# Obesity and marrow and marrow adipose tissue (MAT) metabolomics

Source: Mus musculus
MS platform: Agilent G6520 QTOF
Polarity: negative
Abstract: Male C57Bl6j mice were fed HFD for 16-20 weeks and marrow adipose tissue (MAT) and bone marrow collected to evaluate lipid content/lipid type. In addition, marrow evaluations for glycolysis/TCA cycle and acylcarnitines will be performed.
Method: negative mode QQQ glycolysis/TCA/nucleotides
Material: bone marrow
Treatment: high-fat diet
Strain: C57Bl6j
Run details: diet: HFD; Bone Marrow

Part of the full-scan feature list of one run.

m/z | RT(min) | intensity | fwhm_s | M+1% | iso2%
500.821 | 10.04 | 1.8e3 | 45 | - | -
334.127 | 10.04 | 1.7e3 | 17 | - | -
191.067 | 10.04 | 1.4e3 | 17 | - | -
392.857 | 10.05 | 5.8e3 | 191 | - | -
450.816 | 10.05 | 4.7e3 | 206 | - | -
546.827 | 10.05 | 3.1e3 | 49 | - | -
522.865 | 10.05 | 1.8e3 | 62 | - | -
738.689 | 10.05 | 1.3e3 | 12 | - | -
518.784 | 10.07 | 3.5e3 | 205 | - | -
576.745 | 10.07 | 3.2e3 | 116 | - | -
330.900 | 10.07 | 2.5e3 | 74 | - | -
632.718 | 10.07 | 1.5e3 | 8 | - | -
574.752 | 10.09 | 3.4e3 | 96 | - | -
624.748 | 10.09 | 2.4e3 | 73 | - | -
346.929 | 10.10 | 1.4e3 | 20 | - | -
578.749 | 10.10 | 1.3e3 | 6 | - | -
674.712 | 10.10 | 1.3e3 | 11 | - | -
672.739 | 10.10 | 1.3e3 | 12 | - | -
556.784 | 10.14 | 3.9e3 | 189 | - | -
162.961 | 10.14 | 3.3e3 | 95 | - | -
568.736 | 10.14 | 2.3e3 | 12 | - | -
722.716 | 10.14 | 1.9e3 | 16 | - | -
452.890 | 10.14 | 1.3e3 | 20 | - | -
412.820 | 10.15 | 3.7e3 | 170 | - | -
508.844 | 10.15 | 1.6e3 | 10 | - | -
255.109 | 10.15 | 1.6e3 | 21 | - | -
530.742 | 10.17 | 1.3e3 | 5 | - | -
288.894 | 10.19 | 3.1e3 | 4 | - | -
894.652 | 10.19 | 1.4e3 | 18 | - | -
534.817 | 10.19 | 1.3e3 | 7 | - | -
508.777 | 10.20 | 3.2e3 | 171 | - | -
129.022 | 10.20 | 1.5e3 | 38 | - | -
225.098 | 10.20 | 1.5e3 | 32 | - | -
191.065 | 10.20 | 1.3e3 | 29 | - | -
682.723 | 10.22 | 2.0e3 | 5 | - | -
470.855 | 10.22 | 1.5e3 | 32 | - | -
412.898 | 10.22 | 1.2e3 | 7 | - | -
712.760 | 10.24 | 1.6e3 | 19 | - | -
532.896 | 10.24 | 1.4e3 | 17 | - | -
768.716 | 10.25 | 1.8e3 | 22 | - | -
632.712 | 10.25 | 1.6e3 | 10 | - | -
174.017 | 10.27 | 2.2e3 | 20 | - | -
606.792 | 10.27 | 1.4e3 | 16 | - | -
788.693 | 10.27 | 1.4e3 | 11 | - | -
87.009 | 10.29 | 4.7e3 | 18 | - | -
210.984 | 10.29 | 2.9e3 | 21 | - | -
558.788 | 10.29 | 2.3e3 | 17 | - | -
758.757 | 10.29 | 1.4e3 | 15 | - | -
99.008 | 10.30 | 4.5e3 | 45 | - | -
255.012 | 10.30 | 3.2e3 | 18 | - | -
112.988 | 10.30 | 2.7e3 | 19 | - | -
191.018 | 10.30 | 1.9e3 | 22 | - | -
234.984 | 10.30 | 1.8e3 | 9 | - | -
578.752 | 10.30 | 1.3e3 | 11 | - | -
349.041 | 10.32 | 2.0e3 | 12 | - | -
213.000 | 10.32 | 2.0e3 | 22 | - | -
230.970 | 10.32 | 1.8e3 | 13 | - | -
730.720 | 10.32 | 1.8e3 | 6 | - | -
652.797 | 10.32 | 1.5e3 | 10 | - | -
450.975 | 10.32 | 1.5e3 | 26 | - | -
325.042 | 10.34 | 5.5e3 | 14 | - | -
337.016 | 10.34 | 1.7e3 | 10 | - | -
295.002 | 10.34 | 1.3e3 | 17 | - | -
290.927 | 10.34 | 1.3e3 | 13 | - | -
570.733 | 10.35 | 1.3e3 | 16 | - | -
119.032 | 10.35 | 1.3e3 | 20 | - | -
108.020 | 10.37 | 4.8e3 | 25 | - | -
664.758 | 10.37 | 2.0e3 | 19 | - | -
468.851 | 10.37 | 1.8e3 | 10 | - | -
500.831 | 10.37 | 1.5e3 | 11 | - | -
836.681 | 10.37 | 1.4e3 | 11 | - | -
288.901 | 10.40 | 2.7e3 | 10 | - | -
558.778 | 10.40 | 2.1e3 | 49 | - | -
500.820 | 10.40 | 1.6e3 | 41 | - | -
1048.597 | 10.42 | 1.2e3 | 8 | - | -
314.809 | 10.42 | 1.2e3 | 10 | - | -
632.710 | 10.44 | 1.6e3 | 28 | - | -
532.813 | 10.44 | 1.4e3 | 31 | - | -
526.743 | 10.45 | 2.6e3 | 155 | - | -
248.896 | 10.47 | 4.0e3 | 196 | - | -
472.771 | 10.47 | 1.3e3 | 53 | - | -
198.967 | 10.49 | 1.6e3 | 13 | - | -
598.793 | 10.49 | 1.5e3 | 25 | - | -
600.777 | 10.49 | 1.3e3 | 15 | - | -
882.685 | 10.49 | 1.3e3 | 37 | - | -
486.811 | 10.49 | 1.3e3 | 33 | - | -
470.850 | 10.49 | 1.2e3 | 9 | - | -
304.035 | 10.50 | 3.8e3 | 19 | - | -
568.735 | 10.50 | 2.3e3 | 63 | - | -
614.743 | 10.50 | 2.1e3 | 13 | - | -
566.765 | 10.50 | 1.8e3 | 45 | - | -
578.735 | 10.50 | 1.3e3 | 9 | - | -
652.789 | 10.50 | 1.3e3 | 41 | - | -
440.862 | 10.52 | 2.4e3 | 38 | - | -
682.711 | 10.52 | 2.2e3 | 61 | - | -
826.672 | 10.52 | 1.6e3 | 51 | - | -
952.599 | 10.52 | 1.2e3 | 44 | - | -
346.849 | 10.54 | 3.6e3 | 190 | - | -
622.756 | 10.54 | 2.9e3 | 45 | - | -
768.708 | 10.54 | 1.8e3 | 45 | - | -
